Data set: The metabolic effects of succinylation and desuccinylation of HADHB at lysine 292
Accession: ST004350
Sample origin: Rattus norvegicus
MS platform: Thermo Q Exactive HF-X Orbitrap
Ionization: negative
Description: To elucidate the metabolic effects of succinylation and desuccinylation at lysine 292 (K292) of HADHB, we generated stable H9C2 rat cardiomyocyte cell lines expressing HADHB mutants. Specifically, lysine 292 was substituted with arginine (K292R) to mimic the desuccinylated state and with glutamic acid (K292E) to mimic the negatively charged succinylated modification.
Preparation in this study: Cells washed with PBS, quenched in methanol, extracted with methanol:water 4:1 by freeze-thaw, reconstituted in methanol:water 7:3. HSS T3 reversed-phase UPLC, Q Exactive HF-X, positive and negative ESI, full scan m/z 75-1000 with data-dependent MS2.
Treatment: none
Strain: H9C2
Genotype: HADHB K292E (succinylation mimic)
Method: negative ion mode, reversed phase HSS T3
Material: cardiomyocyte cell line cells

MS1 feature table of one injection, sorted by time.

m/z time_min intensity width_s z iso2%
178.9719 4.49 4.5e6 64 - -
193.0498 4.49 5.9e5 10 - -
191.0733 4.49 5.3e5 4 - -
108.9008 4.49 5.2e5 15 - -
218.1028 4.49 5.2e5 6 - -
249.1131 4.49 5.2e5 3 - -
255.1227 4.50 2.1e6 4 - -
211.0963 4.50 1.5e6 9 - -
308.9571 4.50 9.1e5 17 - -
290.0658 4.50 6.7e5 5 - -
229.1434 4.50 6.6e5 13 - -
366.1908 4.50 6.3e5 4 - -
136.8907 4.50 5.7e5 5 - -
243.0095 4.51 4.7e6 20 - -
208.0061 4.51 2.1e6 4 - -
181.0859 4.51 1.1e6 11 - -
195.1017 4.51 8.3e5 15 - -
146.0363 4.51 7.4e5 3 - -
180.9777 4.51 6.8e5 10 - -
524.2067 4.52 2.1e6 4 - -
96.9647 4.52 1.5e6 7 - -
482.1042 4.52 1.2e6 4 - -
121.0384 4.52 5.2e5 13 - -
554.1301 4.55 1.9e6 4 - -
241.2164 4.55 1.9e6 237 - -
299.0509 4.55 1.9e6 4 - -
229.2140 4.55 1.6e6 98 - -
319.0107 4.55 9.0e5 13 - -
251.0918 4.56 2.5e6 4 - -
350.1075 4.56 1.5e6 24 - -
112.9892 4.56 7.7e5 13 - -
207.9596 4.57 3.0e6 5 - -
149.5206 4.57 2.8e6 4 - -
150.4835 4.57 2.3e6 4 - -
108.0206 4.57 1.4e6 5 - -
185.9779 4.57 1.3e6 4 - -
172.1417 4.57 1.2e6 15 - -
116.9324 4.57 9.8e5 5 - -
277.0156 4.59 4.3e6 4 - -
225.0248 4.59 3.8e6 6 - -
225.0075 4.59 3.2e6 5 - -
279.0115 4.59 1.9e6 4 - -
269.9600 4.59 1.7e6 5 - -
301.0599 4.59 1.7e6 5 - -
158.0893 4.59 1.2e6 23 - -
134.9423 4.59 1.1e6 58 - -
154.0133 4.59 1.0e6 7 - -
225.0888 4.59 1.0e6 16 - -
148.9926 4.59 8.9e5 4 - -
115.0025 4.60 9.9e5 15 - -
111.0075 4.60 9.0e5 4 - -
102.0550 4.60 7.9e5 95 - -
112.0394 4.61 6.8e5 3 - -
299.0255 4.62 3.6e6 4 - -
470.1406 4.62 1.3e6 4 - -
398.1268 4.62 8.3e5 7 - -
94.9798 4.62 7.1e5 5 - -
241.1072 4.62 6.9e5 13 - -
111.0439 4.62 4.8e5 74 - -
225.0617 4.64 4.3e6 4 - -
554.2141 4.64 2.5e6 4 - -
322.1657 4.64 1.7e6 13 - -
265.1061 4.64 7.5e5 8 - -
231.0581 4.64 7.2e5 9 - -
260.9760 4.64 6.8e5 4 - -
720.8696 4.65 2.5e6 4 2 -
181.1224 4.65 9.1e5 4 - -
297.4428 4.65 8.6e5 10 - -
155.0334 4.65 6.4e5 5 - -
213.1492 4.65 5.9e5 6 - -
168.1022 4.66 2.5e6 5 - -
223.0953 4.66 1.5e6 5 - -
316.1583 4.66 1.1e6 7 - -
269.1391 4.66 1.1e6 16 - -
208.9301 4.66 8.3e5 23 - -
122.0237 4.66 8.1e5 21 - -
193.0842 4.66 8.0e5 8 - -
144.9907 4.66 5.6e5 4 - -
229.0610 4.67 2.1e6 10 - -
291.0607 4.67 1.6e6 12 - -
171.1189 4.67 1.5e6 6 - -
208.9834 4.67 1.3e6 7 - -
131.0704 4.67 1.1e6 53 - -
267.0896 4.67 6.1e5 8 - -
110.0234 4.67 5.9e5 4 - -
177.0550 4.69 5.2e6 6 1 -
173.1070 4.69 2.2e6 12 - -
254.1086 4.69 1.0e6 10 - -
207.0783 4.69 9.0e5 7 - -
157.0495 4.69 8.7e5 73 - -
153.0545 4.69 6.4e5 19 - -
385.1896 4.69 5.3e5 4 - -
132.0291 4.69 5.2e5 34 - -
94.9894 4.69 5.0e5 5 - -
189.1127 4.70 5.9e6 14 1 13
120.0370 4.70 2.8e6 127 - -
219.1052 4.70 2.7e6 4 - -
133.0648 4.70 1.3e6 7 - -
114.0186 4.70 7.1e5 27 - -
121.0382 4.70 5.7e5 24 - -
